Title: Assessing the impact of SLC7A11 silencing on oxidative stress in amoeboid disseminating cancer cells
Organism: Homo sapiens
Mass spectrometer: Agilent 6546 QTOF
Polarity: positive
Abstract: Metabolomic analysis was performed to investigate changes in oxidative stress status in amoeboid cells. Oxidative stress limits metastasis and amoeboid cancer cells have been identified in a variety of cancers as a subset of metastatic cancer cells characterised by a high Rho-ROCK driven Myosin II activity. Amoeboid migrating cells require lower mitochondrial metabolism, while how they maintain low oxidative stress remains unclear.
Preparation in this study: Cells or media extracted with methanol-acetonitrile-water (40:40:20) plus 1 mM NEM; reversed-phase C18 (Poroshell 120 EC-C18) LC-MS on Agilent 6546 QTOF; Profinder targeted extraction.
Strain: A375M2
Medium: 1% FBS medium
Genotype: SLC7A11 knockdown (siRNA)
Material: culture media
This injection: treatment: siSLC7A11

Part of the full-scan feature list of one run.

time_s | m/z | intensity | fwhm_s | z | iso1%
251 | 281.123 | 7.7e4 | 4 | 1 | 13
251 | 181.096 | 7.0e4 | 5 | 1 | 13
251 | 286.174 | 5.6e4 | 4 | 1 | 18
251 | 235.117 | 4.7e4 | 5 | 1 | 13
252 | 508.147 | 6.1e4 | 4 | 1 | 24
253 | 170.080 | 2.8e5 | 7 | 1 | 9
253 | 133.031 | 1.4e5 | 6 | 1 | 8
253 | 236.997 | 1.3e5 | 7 | 1 | 7
253 | 215.015 | 1.1e5 | 6 | 1 | 9
253 | 104.052 | 1.0e5 | 6 | 1 | 9
253 | 102.054 | 7.2e4 | 16 | - | -
253 | 150.056 | 6.5e4 | 6 | 1 | 10
253 | 123.067 | 6.4e4 | 8 | - | -
254 | 152.070 | 2.2e6 | 7 | 1 | 9
254 | 134.059 | 1.3e6 | 7 | 1 | 9
254 | 124.075 | 5.1e5 | 7 | 1 | 9
254 | 106.064 | 1.3e5 | 7 | - | -
254 | 423.005 | 6.8e4 | 6 | 1 | 17
254 | 451.004 | 6.1e4 | 6 | 1 | 14
255 | 314.205 | 1.4e5 | 8 | - | -
256 | 489.063 | 6.6e4 | 5 | 1 | 20
257 | 158.091 | 7.3e4 | 10 | 1 | 12
257 | 167.996 | 6.5e4 | 13 | 1 | 8
257 | 175.118 | 5.1e4 | 10 | 1 | 8
258 | 300.165 | 1.3e7 | 10 | 1 | 16
258 | 195.111 | 1.8e6 | 10 | 1 | 12
258 | 130.049 | 7.1e5 | 8 | 1 | 6
258 | 241.117 | 4.6e5 | 10 | 1 | 13
258 | 130.096 | 2.7e5 | 10 | 1 | 7
258 | 322.146 | 1.8e5 | 10 | 1 | 15
258 | 197.127 | 1.1e5 | 9 | 1 | 12
258 | 237.133 | 1.1e5 | 10 | 1 | 14
258 | 258.143 | 7.5e4 | 10 | 1 | 12
258 | 256.175 | 7.0e4 | 10 | 1 | 15
258 | 140.001 | 6.7e4 | 11 | 1 | 6
258 | 301.257 | 5.7e4 | 6 | - | -
258 | 599.322 | 5.1e4 | 6 | 1 | 26
259 | 426.079 | 2.1e5 | 8 | 1 | 19
259 | 297.037 | 1.9e5 | 8 | 1 | 14
259 | 283.138 | 1.5e5 | 10 | 1 | 19
259 | 410.102 | 7.9e4 | 8 | 1 | 36
259 | 344.128 | 6.6e4 | 8 | 1 | 16
259 | 555.120 | 6.0e4 | 6 | 1 | 24
261 | 174.012 | 8.1e4 | 8 | 1 | 8
262 | 155.080 | 2.5e6 | 9 | 1 | 8
262 | 113.070 | 3.0e5 | 10 | 1 | 7
262 | 201.085 | 2.7e5 | 8 | 1 | 10
262 | 368.074 | 1.2e5 | 7 | 1 | 17
262 | 497.116 | 8.6e4 | 7 | 1 | 22
262 | 390.056 | 5.3e4 | 8 | 1 | 17
262 | 121.990 | 5.0e4 | 12 | 1 | 7
263 | 126.054 | 1.0e6 | 10 | 1 | 7
264 | 245.049 | 1.5e5 | 10 | 1 | 10
264 | 439.110 | 1.1e5 | 7 | 1 | 21
264 | 239.032 | 7.0e4 | 10 | 1 | 11
265 | 223.067 | 7.7e4 | 8 | 1 | 12
265 | 110.974 | 4.8e4 | 9 | - | -
280 | 275.059 | 5.7e4 | 33 | 1 | 13
298 | 185.091 | 7.1e5 | 28 | 1 | 10
298 | 445.005 | 6.4e4 | 27 | 1 | 13
299 | 195.111 | 2.8e5 | 6 | 1 | 12
299 | 231.096 | 1.3e5 | 21 | 1 | 11
299 | 118.064 | 1.0e5 | 26 | - | -
299 | 103.053 | 9.0e4 | 24 | 1 | 11
299 | 258.143 | 8.8e4 | 6 | 1 | 12
299 | 241.116 | 7.7e4 | 6 | 1 | 16
299 | 137.059 | 7.4e4 | 25 | - | -
300 | 136.075 | 2.2e6 | 24 | 1 | 10
300 | 123.043 | 1.3e6 | 27 | 1 | 9
300 | 119.048 | 7.5e5 | 24 | 1 | 9
300 | 165.053 | 6.2e5 | 20 | 1 | 11
300 | 182.080 | 5.0e5 | 18 | 1 | 11
300 | 253.078 | 2.7e5 | 21 | 1 | 11
300 | 147.043 | 2.6e5 | 26 | 1 | 11
300 | 107.048 | 1.3e5 | 21 | 1 | 8
300 | 105.044 | 1.2e5 | 25 | 1 | 7
300 | 109.064 | 7.5e4 | 25 | 1 | 13
300 | 220.933 | 5.6e4 | 16 | - | -
300 | 128.070 | 5.1e4 | 30 | - | -
301 | 121.064 | 1.6e5 | 25 | - | -
301 | 204.061 | 7.5e4 | 27 | - | -
302 | 395.989 | 5.1e4 | 28 | 1 | 14
309 | 181.096 | 4.9e4 | 12 | - | -
310 | 272.159 | 1.4e6 | 13 | 1 | 14
310 | 209.127 | 1.1e6 | 13 | 1 | 12
310 | 255.132 | 1.4e5 | 12 | 1 | 17
310 | 130.085 | 4.7e4 | 11 | 1 | 11
311 | 226.153 | 1.2e5 | 13 | 1 | 14
312 | 294.140 | 6.0e4 | 14 | 1 | 19
319 | 118.920 | 5.3e4 | 50 | - | -
323 | 196.906 | 9.3e4 | 56 | 1 | 3
327 | 123.054 | 2.8e5 | 18 | 1 | 9
328 | 169.096 | 2.4e5 | 29 | 1 | 12
328 | 158.959 | 5.3e4 | 48 | - | -
330 | 390.879 | 5.1e4 | 66 | - | -
332 | 214.916 | 1.4e5 | 58 | - | -
355 | 346.010 | 6.4e4 | 28 | - | -
362 | 132.101 | 2.8e5 | 31 | 1 | 8
362 | 155.080 | 2.6e5 | 13 | 1 | 11
364 | 215.014 | 8.3e4 | 9 | 1 | 10
364 | 406.942 | 5.4e4 | 12 | 1 | 10
365 | 198.952 | 6.8e4 | 82 | - | -
367 | 198.086 | 2.9e5 | 34 | 1 | 11
381 | 169.096 | 1.5e5 | 29 | 1 | 11
383 | 138.065 | 1.4e5 | 35 | - | -
383 | 171.111 | 7.7e4 | 10 | 1 | 13
385 | 565.218 | 8.1e4 | 32 | - | -
386 | 130.049 | 7.1e5 | 32 | 1 | 6
386 | 316.086 | 7.8e4 | 36 | 1 | 16
392 | 227.101 | 9.1e4 | 30 | 1 | 13
393 | 255.096 | 1.3e6 | 42 | 1 | 13
393 | 181.096 | 3.7e5 | 31 | - | -
393 | 156.064 | 3.0e5 | 33 | - | -
393 | 273.125 | 1.4e5 | 32 | - | -
395 | 294.104 | 2.4e6 | 32 | 1 | 14
396 | 310.071 | 4.7e4 | 36 | - | -
397 | 486.031 | 1.0e5 | 35 | - | -
400 | 128.070 | 5.3e4 | 29 | 1 | 10
400 | 182.099 | 4.8e4 | 31 | 1 | 9
401 | 209.091 | 2.2e6 | 32 | 1 | 12
401 | 272.122 | 9.9e5 | 32 | - | -
401 | 226.117 | 6.0e5 | 30 | 1 | 12
401 | 126.054 | 6.0e5 | 33 | 1 | 8
401 | 314.205 | 1.3e5 | 6 | 1 | 20
401 | 110.059 | 1.3e5 | 31 | 1 | 9
401 | 143.080 | 7.0e4 | 31 | 1 | 8
402 | 581.184 | 7.7e4 | 24 | 1 | 31
402 | 757.146 | 4.7e4 | 25 | - | -
403 | 152.069 | 1.0e6 | 5 | 1 | 8
403 | 134.059 | 4.5e5 | 5 | 1 | 10
403 | 185.091 | 3.0e5 | 8 | 1 | 11
403 | 170.080 | 2.5e5 | 5 | 1 | 10
403 | 124.075 | 1.8e5 | 5 | 1 | 9
403 | 106.064 | 4.6e4 | 5 | - | -
404 | 231.096 | 4.9e4 | 8 | 1 | 11
405 | 281.123 | 3.3e6 | 9 | 1 | 15
405 | 162.065 | 8.2e4 | 10 | 1 | 14
406 | 235.117 | 2.2e6 | 9 | 1 | 13
406 | 303.104 | 2.7e5 | 11 | 1 | 15
406 | 109.062 | 2.3e5 | 10 | - | -
406 | 110.070 | 2.1e5 | 11 | 1 | 8
406 | 156.075 | 1.2e5 | 13 | 1 | 8
408 | 322.146 | 1.0e5 | 5 | 1 | 19
408 | 237.132 | 6.9e4 | 9 | 1 | 17
409 | 300.165 | 7.3e6 | 6 | 1 | 15
409 | 195.111 | 8.6e5 | 6 | 1 | 11
409 | 241.116 | 1.9e5 | 6 | 1 | 16
409 | 130.096 | 1.3e5 | 6 | 1 | 6
409 | 283.137 | 7.5e4 | 7 | 1 | 16
409 | 599.322 | 5.4e4 | 4 | 1 | 30
409 | 197.127 | 5.0e4 | 6 | 1 | 11
412 | 301.142 | 8.2e4 | 7 | 1 | 16
412 | 346.010 | 8.2e4 | 9 | 1 | 10
412 | 432.235 | 6.1e4 | 6 | 1 | 23
413 | 211.106 | 2.1e5 | 8 | 1 | 14
413 | 279.093 | 1.7e5 | 6 | 1 | 15
413 | 132.101 | 1.6e5 | 12 | 1 | 8
413 | 257.111 | 9.5e4 | 8 | 1 | 16
414 | 323.130 | 1.6e5 | 6 | 1 | 16
416 | 136.075 | 7.5e5 | 5 | 1 | 10
416 | 123.043 | 4.4e5 | 5 | 1 | 8
416 | 388.058 | 3.0e5 | 6 | 1 | 16
416 | 119.048 | 2.1e5 | 5 | 1 | 9
416 | 165.053 | 1.7e5 | 5 | 1 | 10
416 | 182.080 | 1.2e5 | 4 | 1 | 12
416 | 147.043 | 9.0e4 | 5 | 1 | 10
416 | 328.098 | 6.0e4 | 7 | 1 | 17
416 | 238.117 | 5.6e4 | 7 | 1 | 15
416 | 121.064 | 5.5e4 | 5 | - | -
416 | 284.122 | 5.1e4 | 6 | 1 | 16
417 | 366.076 | 6.6e5 | 6 | 1 | 15
417 | 245.057 | 1.3e5 | 6 | 1 | 11
417 | 199.052 | 6.2e4 | 6 | 1 | 14
419 | 169.096 | 1.1e5 | 5 | 1 | 9
419 | 326.130 | 5.7e4 | 7 | 1 | 15
420 | 255.095 | 1.2e6 | 7 | 1 | 13
420 | 130.049 | 6.3e5 | 6 | 1 | 6
420 | 126.054 | 5.9e5 | 8 | 1 | 6
420 | 156.064 | 2.9e5 | 7 | 1 | 8
420 | 565.217 | 8.5e4 | 6 | 1 | 29
421 | 294.104 | 2.4e6 | 8 | 1 | 14
421 | 209.090 | 2.1e6 | 7 | 1 | 11
421 | 272.122 | 8.5e5 | 6 | 1 | 14
421 | 198.086 | 6.0e5 | 5 | 1 | 10
421 | 226.117 | 4.7e5 | 7 | 1 | 12
421 | 110.059 | 1.0e5 | 7 | 1 | 8
421 | 581.183 | 8.2e4 | 5 | 1 | 25
421 | 180.075 | 7.2e4 | 5 | 1 | 12
421 | 486.031 | 6.1e4 | 6 | 1 | 17
421 | 143.080 | 6.0e4 | 27 | - | -
422 | 138.065 | 2.3e5 | 5 | 1 | 10
422 | 316.085 | 8.7e4 | 7 | 1 | 14
423 | 314.180 | 8.1e4 | 7 | 1 | 15
423 | 552.138 | 7.5e4 | 7 | 1 | 25
424 | 289.075 | 5.6e4 | 5 | - | -
425 | 281.122 | 2.7e6 | 7 | 1 | 15
425 | 303.104 | 2.1e5 | 6 | 1 | 15
425 | 110.070 | 2.0e5 | 7 | 1 | 8
425 | 257.111 | 1.1e5 | 8 | 1 | 14
425 | 156.075 | 1.0e5 | 9 | 1 | 8
425 | 317.119 | 8.5e4 | 5 | 1 | 16
425 | 193.095 | 6.0e4 | 8 | 1 | 15
426 | 235.117 | 2.1e6 | 7 | 1 | 13
426 | 211.106 | 2.7e5 | 8 | 1 | 12
426 | 109.062 | 2.1e5 | 7 | - | -
426 | 162.065 | 7.1e4 | 7 | 1 | 13
427 | 295.138 | 1.5e6 | 7 | 1 | 16
427 | 249.133 | 6.5e5 | 6 | 1 | 13
427 | 279.093 | 6.6e4 | 10 | 1 | 14
427 | 123.078 | 6.4e4 | 7 | - | -
427 | 124.086 | 5.9e4 | 8 | 1 | 9
427 | 109.075 | 4.8e4 | 8 | - | -
428 | 366.076 | 1.8e6 | 5 | 1 | 16
428 | 245.057 | 3.2e5 | 5 | 1 | 13
428 | 199.052 | 2.2e5 | 5 | 1 | 11
428 | 320.071 | 8.9e4 | 6 | 1 | 15
428 | 122.026 | 8.0e4 | 5 | - | -
428 | 126.000 | 6.3e4 | 6 | - | -
428 | 579.985 | 5.4e4 | 6 | 1 | 17
428 | 151.982 | 5.4e4 | 5 | - | -
428 | 199.069 | 5.1e4 | 6 | - | -
428 | 404.024 | 4.8e4 | 6 | 1 | 19
429 | 388.058 | 4.5e5 | 6 | 1 | 16
431 | 218.137 | 4.6e5 | 5 | 1 | 13
431 | 300.164 | 1.1e5 | 6 | 1 | 16
431 | 159.064 | 7.2e4 | 5 | 1 | 12
432 | 267.093 | 1.4e6 | 6 | 1 | 12
432 | 245.111 | 8.7e5 | 14 | 1 | 11
432 | 289.075 | 1.7e5 | 5 | 1 | 12
432 | 439.110 | 6.7e4 | 6 | 1 | 20
432 | 326.130 | 6.5e4 | 7 | 1 | 19
432 | 220.933 | 4.8e4 | 6 | - | -
433 | 198.951 | 6.2e4 | 20 | - | -
434 | 328.195 | 1.0e6 | 6 | 1 | 16
436 | 295.088 | 1.3e5 | 7 | 1 | 17
436 | 273.106 | 1.2e5 | 6 | 1 | 14
436 | 277.137 | 6.6e4 | 6 | 1 | 18
437 | 195.111 | 6.0e6 | 14 | 1 | 12
437 | 241.116 | 1.0e6 | 14 | 1 | 13
437 | 366.076 | 7.4e5 | 5 | 1 | 15
437 | 209.090 | 4.7e5 | 7 | 1 | 12
437 | 299.119 | 3.6e5 | 7 | 1 | 15
437 | 255.095 | 2.1e5 | 6 | 1 | 15
437 | 130.049 | 1.3e5 | 8 | - | -
437 | 245.057 | 1.3e5 | 5 | - | -
437 | 199.052 | 9.1e4 | 6 | 1 | 14
437 | 197.126 | 7.8e4 | 6 | 1 | 15
437 | 167.080 | 6.9e4 | 14 | 1 | 10
437 | 156.064 | 6.8e4 | 7 | 1 | 10
439 | 263.134 | 1.0e5 | 8 | - | -
440 | 295.124 | 5.4e4 | 6 | - | -
441 | 199.106 | 2.1e6 | 22 | 1 | 10
441 | 181.096 | 1.2e6 | 6 | 1 | 11
441 | 100.075 | 5.0e5 | 21 | 1 | 8
441 | 171.111 | 3.0e5 | 21 | 1 | 11
441 | 183.111 | 1.2e5 | 6 | 1 | 11
441 | 459.020 | 9.6e4 | 6 | - | -
441 | 128.069 | 7.0e4 | 29 | - | -
441 | 157.096 | 5.7e4 | 21 | - | -
441 | 155.080 | 5.1e4 | 20 | - | -
442 | 218.137 | 1.2e5 | 6 | 1 | 12
442 | 313.080 | 8.5e4 | 12 | 1 | 15
444 | 285.080 | 1.4e5 | 10 | 1 | 15
444 | 204.038 | 7.8e4 | 10 | 1 | 11
445 | 263.098 | 3.4e6 | 14 | 1 | 13
445 | 503.207 | 7.5e4 | 13 | 1 | 25
445 | 197.117 | 6.1e4 | 14 | - | -
445 | 213.121 | 4.7e4 | 14 | - | -
446 | 158.026 | 1.1e5 | 8 | 1 | 11
446 | 184.041 | 5.0e4 | 8 | 1 | 12
447 | 209.090 | 5.1e5 | 6 | 1 | 13
447 | 227.101 | 4.3e5 | 6 | 1 | 13
447 | 230.046 | 2.9e5 | 7 | 1 | 12
447 | 247.073 | 1.9e5 | 8 | 1 | 12
447 | 255.095 | 1.7e5 | 7 | 1 | 16
447 | 273.106 | 1.5e5 | 6 | 1 | 16
447 | 201.068 | 1.4e5 | 9 | 1 | 10
447 | 212.036 | 6.5e4 | 7 | 1 | 12
447 | 156.064 | 5.9e4 | 7 | - | -
447 | 487.015 | 5.3e4 | 6 | 1 | 16
447 | 113.004 | 5.3e4 | 7 | - | -
447 | 202.051 | 4.6e4 | 8 | 1 | 13
448 | 376.145 | 1.1e6 | 7 | 1 | 19
448 | 354.163 | 4.5e5 | 9 | 1 | 21
448 | 295.088 | 2.6e5 | 5 | 1 | 13
448 | 423.097 | 1.1e5 | 7 | 1 | 21
448 | 729.300 | 7.8e4 | 5 | 1 | 40
448 | 265.090 | 4.8e4 | 4 | 1 | 21
449 | 322.135 | 3.5e5 | 5 | 1 | 17
451 | 265.127 | 8.5e4 | 6 | 1 | 16
451 | 209.126 | 6.7e4 | 6 | - | -
451 | 253.114 | 5.9e4 | 6 | 1 | 15
451 | 169.096 | 5.0e4 | 7 | 1 | 10
452 | 196.906 | 9.8e4 | 31 | - | -
453 | 214.916 | 1.3e5 | 32 | 1 | 3
453 | 118.919 | 5.9e4 | 25 | - | -
453 | 279.089 | 5.5e4 | 5 | 1 | 18
454 | 160.074 | 1.1e6 | 5 | 1 | 12
454 | 130.064 | 1.9e5 | 5 | 1 | 11
454 | 132.079 | 8.0e4 | 5 | 1 | 10
454 | 198.072 | 5.3e4 | 6 | 1 | 14
454 | 143.072 | 4.8e4 | 4 | 1 | 14
455 | 257.054 | 9.3e4 | 11 | 1 | 13
456 | 328.098 | 7.2e5 | 6 | 1 | 13
456 | 360.124 | 6.1e4 | 11 | 1 | 17
457 | 276.142 | 9.1e4 | 5 | 1 | 14
458 | 295.124 | 3.0e5 | 9 | 1 | 14
458 | 200.090 | 9.2e4 | 9 | 1 | 12
459 | 183.111 | 6.4e4 | 8 | - | -
461 | 255.132 | 1.1e5 | 7 | 1 | 16
461 | 158.959 | 6.5e4 | 22 | - | -
462 | 397.206 | 8.0e6 | 6 | 1 | 22
462 | 419.187 | 3.1e6 | 7 | 1 | 23
462 | 209.127 | 2.1e6 | 6 | 1 | 13
462 | 815.385 | 1.9e5 | 5 | 1 | 41
462 | 435.160 | 1.2e5 | 6 | 1 | 25
462 | 324.153 | 6.9e4 | 7 | 1 | 20
462 | 351.200 | 6.7e4 | 7 | 1 | 23
462 | 273.142 | 6.6e4 | 9 | - | -
462 | 837.366 | 6.3e4 | 6 | 1 | 47
462 | 611.114 | 5.5e4 | 7 | 1 | 25
463 | 441.169 | 7.2e4 | 7 | 1 | 20
463 | 120.043 | 5.9e4 | 5 | - | -
464 | 433.166 | 5.0e4 | 7 | 1 | 24
466 | 552.139 | 2.9e5 | 5 | 1 | 25
467 | 195.111 | 4.0e6 | 9 | 1 | 12
467 | 263.098 | 1.4e6 | 7 | 1 | 13
467 | 241.116 | 9.5e5 | 9 | 1 | 12
467 | 264.143 | 2.2e5 | 5 | 1 | 16
467 | 213.121 | 7.1e4 | 9 | 1 | 13
467 | 142.085 | 6.6e4 | 9 | 1 | 10
467 | 167.080 | 5.1e4 | 9 | - | -
471 | 166.085 | 6.2e5 | 11 | 1 | 10
471 | 188.066 | 1.9e5 | 9 | 1 | 12
471 | 118.064 | 1.3e5 | 12 | - | -
471 | 285.080 | 9.8e4 | 10 | 1 | 13
471 | 429.231 | 5.5e4 | 13 | 1 | 23
471 | 444.141 | 5.3e4 | 6 | 1 | 25
474 | 552.138 | 1.7e5 | 6 | 1 | 26
474 | 574.120 | 8.2e4 | 6 | 1 | 24
474 | 383.189 | 7.1e4 | 6 | 1 | 21
475 | 102.045 | 1.2e5 | 12 | - | -
475 | 121.064 | 8.7e4 | 12 | - | -
475 | 379.994 | 8.3e4 | 11 | 1 | 13
476 | 120.080 | 1.2e7 | 13 | 1 | 11
476 | 103.053 | 4.0e6 | 12 | 1 | 10
476 | 107.048 | 8.0e5 | 12 | 1 | 8
476 | 105.044 | 6.2e5 | 12 | 1 | 8
476 | 131.048 | 2.5e5 | 12 | 1 | 11
476 | 119.072 | 1.6e5 | 12 | - | -
476 | 105.069 | 1.4e5 | 12 | 1 | 12
476 | 369.109 | 8.4e4 | 10 | - | -
476 | 149.058 | 7.7e4 | 12 | 1 | 11
476 | 210.048 | 5.7e4 | 10 | 1 | 13
478 | 220.116 | 1.2e6 | 5 | 1 | 10
478 | 202.105 | 2.3e5 | 5 | 1 | 11
478 | 184.095 | 1.4e5 | 5 | 1 | 12
478 | 264.079 | 1.0e5 | 8 | 1 | 11
478 | 423.140 | 5.8e4 | 5 | 1 | 25
478 | 124.074 | 4.8e4 | 5 | - | -
479 | 242.098 | 3.8e6 | 9 | 1 | 11
479 | 461.206 | 2.8e5 | 6 | 1 | 21
479 | 477.171 | 8.9e4 | 4 | 1 | 21
479 | 258.063 | 7.9e4 | 11 | 1 | 13
479 | 434.025 | 7.8e4 | 9 | 1 | 13
479 | 258.071 | 5.7e4 | 8 | 1 | 11
479 | 483.188 | 5.6e4 | 5 | 1 | 24
482 | 411.220 | 1.0e5 | 7 | 1 | 25
483 | 433.202 | 8.5e4 | 7 | 1 | 25
484 | 211.142 | 2.4e5 | 6 | 1 | 15
485 | 383.189 | 1.7e5 | 10 | 1 | 22
485 | 376.144 | 7.1e4 | 10 | 1 | 20
485 | 405.170 | 5.4e4 | 6 | 1 | 26
486 | 269.054 | 1.0e5 | 6 | 1 | 11
487 | 202.015 | 4.9e4 | 6 | 1 | 10
488 | 302.194 | 9.2e4 | 7 | 1 | 18
490 | 354.163 | 9.8e4 | 11 | 1 | 19
492 | 295.126 | 1.9e6 | 9 | 1 | 17
492 | 277.116 | 6.1e5 | 9 | 1 | 14
492 | 259.105 | 4.5e5 | 9 | 1 | 15
493 | 327.152 | 8.0e4 | 8 | 1 | 20
494 | 433.135 | 6.7e4 | 7 | 1 | 21
495 | 158.959 | 5.8e4 | 40 | - | -
497 | 214.916 | 1.4e5 | 41 | - | -
498 | 232.152 | 4.7e5 | 13 | 1 | 14
498 | 118.919 | 7.3e4 | 40 | - | -
499 | 173.079 | 7.5e4 | 12 | 1 | 10
501 | 196.906 | 1.1e5 | 40 | - | -
502 | 261.129 | 1.4e5 | 8 | 1 | 16
504 | 327.152 | 1.6e5 | 7 | 1 | 20
506 | 297.139 | 9.7e4 | 6 | 1 | 17
507 | 229.153 | 6.2e4 | 5 | 1 | 15
507 | 275.157 | 5.6e4 | 6 | 1 | 15
507 | 495.198 | 4.9e4 | 10 | 1 | 23
508 | 295.091 | 1.0e6 | 7 | 1 | 16
508 | 442.143 | 2.8e5 | 7 | 1 | 25
508 | 464.125 | 2.3e5 | 7 | 1 | 24
508 | 176.055 | 1.0e5 | 7 | - | -
508 | 120.043 | 6.0e4 | 7 | 1 | 12
508 | 883.279 | 5.6e4 | 5 | 1 | 53
